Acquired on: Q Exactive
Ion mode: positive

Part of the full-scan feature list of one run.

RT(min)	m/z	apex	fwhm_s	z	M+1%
6.96	77.091	7.5e5	23	-	-
6.98	122.084	7.4e6	8	-	-
6.98	230.186	2.1e6	11	1	12
6.98	288.118	8.0e5	32	1	11
7.01	88.112	8.6e5	15	1	7
7.13	116.071	7.2e7	25	1	0
7.13	122.084	1.5e7	22	-	-
7.16	117.074	4.1e6	18	1	2
7.16	165.051	1.2e6	30	1	10
7.16	170.129	1.0e6	9	1	8
7.16	75.076	6.4e5	25	-	-
7.16	241.154	5.4e5	19	1	14
7.16	121.081	5.2e5	24	-	-
7.21	70.065	1.6e6	24	1	6
7.21	261.071	9.9e5	51	1	12
7.21	479.081	9.0e5	16	1	18
7.21	554.151	8.3e5	12	1	19
7.21	116.075	5.3e5	25	1	10
7.23	474.126	2.4e6	13	1	17
7.23	572.162	5.7e5	10	1	21
7.23	473.129	5.5e5	15	-	-
7.23	455.118	5.3e5	13	-	-
7.26	462.124	2.3e6	12	1	20
7.26	456.115	2.2e6	13	1	15
7.26	139.050	1.4e6	12	1	8
7.26	157.061	8.4e5	10	-	-
7.26	438.104	7.0e5	12	1	15
7.26	405.113	6.5e5	12	1	19
7.28	396.094	1.4e6	66	1	13
7.31	364.087	2.2e6	12	1	12
7.31	347.060	1.1e6	12	1	17
7.33	247.092	1.9e6	18	1	10
7.36	442.099	3.0e6	25	1	15
7.36	424.089	8.3e5	42	-	-
7.36	275.087	7.3e5	22	-	-
7.38	441.103	7.3e5	24	-	-
7.38	447.055	5.6e5	38	1	20
7.43	188.101	6.5e5	13	-	-
7.46	192.108	1.7e7	15	-	-
7.46	182.081	1.1e7	15	1	10
7.46	174.085	3.3e6	13	-	-
7.46	145.100	2.9e6	15	-	-
7.46	165.055	2.4e6	13	1	10
7.46	136.076	2.3e6	15	1	8
7.46	191.105	1.4e6	13	-	-
7.46	130.068	9.2e5	13	-	-
7.48	102.055	2.2e6	16	-	-
7.48	454.177	1.9e6	12	1	11
7.48	444.149	1.2e6	12	1	21
7.48	221.113	6.9e5	131	1	10
7.51	263.076	1.2e7	21	1	11
7.51	378.139	3.5e6	21	1	16
7.51	245.065	2.8e6	21	1	10
7.51	189.087	2.6e6	15	1	7
7.51	262.092	8.7e5	21	1	15
7.51	384.152	5.8e5	21	1	13
7.53	321.129	1.1e6	12	1	11
7.56	382.134	7.7e5	21	1	17
7.58	285.058	8.5e5	23	-	-
7.58	399.146	5.2e5	20	-	-
7.63	120.066	3.3e6	9	-	-
7.66	102.055	2.5e6	30	-	-
7.66	206.102	1.4e6	17	1	10
7.66	217.082	7.3e5	23	1	8
7.66	144.029	6.1e5	23	-	-
7.68	162.113	5.4e6	14	1	9
7.68	225.072	4.4e6	21	1	7
7.68	190.035	2.7e6	23	1	6
7.68	208.045	1.7e6	23	-	-
7.71	230.027	4.4e6	23	1	7
7.71	146.118	1.7e6	14	1	8
7.71	327.103	8.7e5	20	1	11
7.71	246.001	5.8e5	23	1	9
7.73	89.034	5.0e6	15	1	2
7.83	173.056	1.8e6	23	1	6
7.83	288.119	1.6e6	12	1	11
7.86	155.045	4.5e6	15	1	7
7.86	195.038	1.9e6	15	1	7
7.86	292.113	1.2e6	17	1	11
7.88	231.109	5.7e5	17	-	-
7.91	274.103	2.4e6	17	1	11
7.91	252.107	5.3e5	64	1	12
7.96	207.061	6.1e5	18	1	7
8.01	172.067	1.8e7	6	-	-
8.03	173.092	7.0e5	16	1	7
8.06	166.053	1.7e7	13	1	5
8.06	122.084	3.6e6	30	-	-
8.06	249.108	2.0e6	13	1	10
8.06	117.074	1.1e6	19	-	-
8.06	149.027	9.0e5	13	1	5
8.08	154.044	1.8e6	12	-	-
8.08	171.064	1.1e6	13	-	-
8.08	174.063	9.6e5	13	-	-
8.13	810.132	5.2e5	15	1	30
8.21	203.066	5.8e6	13	1	8
8.21	185.056	1.4e6	12	1	7
8.23	296.097	7.9e5	19	-	-
8.25	354.103	2.8e6	18	1	12
8.30	247.057	1.2e7	10	1	6
8.30	269.039	9.4e5	15	1	7
8.30	204.087	8.1e5	13	1	8
8.30	173.021	5.3e5	10	-	-
8.33	314.053	1.4e6	9	1	7
8.33	281.067	5.2e5	15	-	-
8.35	298.093	8.0e6	13	1	9
8.35	297.097	2.0e6	13	-	-
8.35	104.071	1.3e6	53	-	-
8.35	390.096	7.0e5	15	1	18
8.35	195.061	5.3e5	26	-	-
8.40	219.097	4.3e6	16	1	9
8.40	303.049	2.3e6	21	1	9
8.40	495.139	7.8e5	18	1	23
8.40	302.052	5.5e5	19	-	-
8.43	252.144	6.3e5	15	1	13
8.43	319.023	5.9e5	19	-	-
8.50	156.077	3.5e6	4	-	-
8.50	257.076	2.5e6	18	1	11
8.50	214.032	1.1e6	18	1	10
8.50	221.113	9.6e5	16	1	8
8.50	166.071	6.5e5	24	-	-
8.50	342.060	5.7e5	9	-	-
8.50	233.077	5.1e5	50	-	-
8.52	192.050	8.9e6	21	1	7
8.52	232.043	4.4e6	10	1	6
8.52	313.033	8.8e5	9	-	-
8.52	156.029	7.6e5	22	-	-
8.52	268.102	7.3e5	22	-	-
8.52	234.077	6.7e5	41	1	13
8.52	148.061	6.1e5	25	-	-
8.52	144.029	4.9e5	29	-	-
8.55	212.095	3.2e7	28	1	7
8.55	174.040	9.5e6	12	1	6
8.55	247.092	5.1e6	10	1	9
8.55	191.066	2.0e6	13	1	7
8.55	210.061	2.0e6	10	1	6
8.55	291.051	1.7e6	7	1	8
8.55	209.077	1.6e6	22	1	12
8.55	308.078	1.5e6	9	1	12
8.55	208.045	1.4e6	26	-	-
8.55	176.055	8.9e5	9	-	-
8.55	146.045	7.2e5	10	-	-
8.55	147.029	5.9e5	9	-	-
8.55	158.045	5.3e5	7	-	-
8.57	102.055	5.3e6	9	1	5
8.57	713.066	4.1e6	10	1	7
8.57	711.068	3.2e6	12	1	8
8.57	717.060	1.9e6	10	1	6
8.57	709.071	1.7e6	12	1	9
8.57	338.050	1.6e6	12	-	-
8.57	340.047	1.2e6	12	-	-
8.57	336.053	8.2e5	10	-	-
8.57	446.053	8.1e5	10	1	8
8.57	444.056	7.7e5	10	-	-
8.57	250.092	7.0e5	37	-	-
8.57	499.056	6.1e5	10	-	-
8.57	280.102	5.5e5	12	-	-
8.57	342.044	5.4e5	12	-	-
8.60	120.066	3.1e7	10	1	4
8.60	74.060	2.2e6	9	-	-
8.60	107.065	1.5e6	9	-	-
8.60	248.040	8.3e5	9	-	-
8.60	265.066	8.1e5	9	1	12
8.62	165.088	4.6e7	13	-	-
8.62	156.077	2.9e7	12	1	7
8.62	125.076	1.4e7	10	1	0
8.62	104.107	8.5e6	28	1	6
8.62	118.079	2.9e6	15	-	-
8.62	164.085	1.7e6	12	-	-
8.62	78.067	1.3e6	10	-	-
8.62	110.071	1.0e6	10	-	-
8.62	265.111	9.1e5	22	1	14
8.62	270.148	7.7e5	21	-	-
8.62	218.113	6.0e5	16	-	-
8.62	164.091	5.6e5	12	-	-
8.65	132.066	1.1e8	9	1	6
8.65	118.086	3.0e6	13	-	-
8.65	86.060	2.1e6	7	1	4
8.65	114.055	6.5e5	13	-	-
8.67	322.124	5.2e5	13	1	15
8.72	203.066	1.4e7	16	1	8
8.72	185.056	1.8e6	16	1	7
8.72	86.060	1.5e6	9	-	-
8.72	90.055	1.0e6	7	-	-
8.72	225.048	9.5e5	18	1	10
8.75	258.110	1.2e8	18	1	9
8.75	94.062	1.4e6	6	-	-
8.75	280.091	1.1e6	16	-	-
8.75	184.073	5.0e5	43	-	-
8.77	125.000	5.5e5	13	-	-
8.82	441.162	2.2e7	15	1	21
8.82	94.062	2.0e6	9	-	-
8.82	90.055	1.6e6	10	1	4
8.82	129.066	8.9e5	15	-	-
8.82	251.124	7.6e5	16	1	12
8.92	146.092	7.6e5	6	-	-
8.92	380.111	5.2e5	12	1	18
8.94	666.131	6.5e5	15	1	30
8.97	147.076	5.5e7	6	-	-
8.97	118.086	2.6e6	30	-	-
8.99	84.044	3.1e6	6	-	-
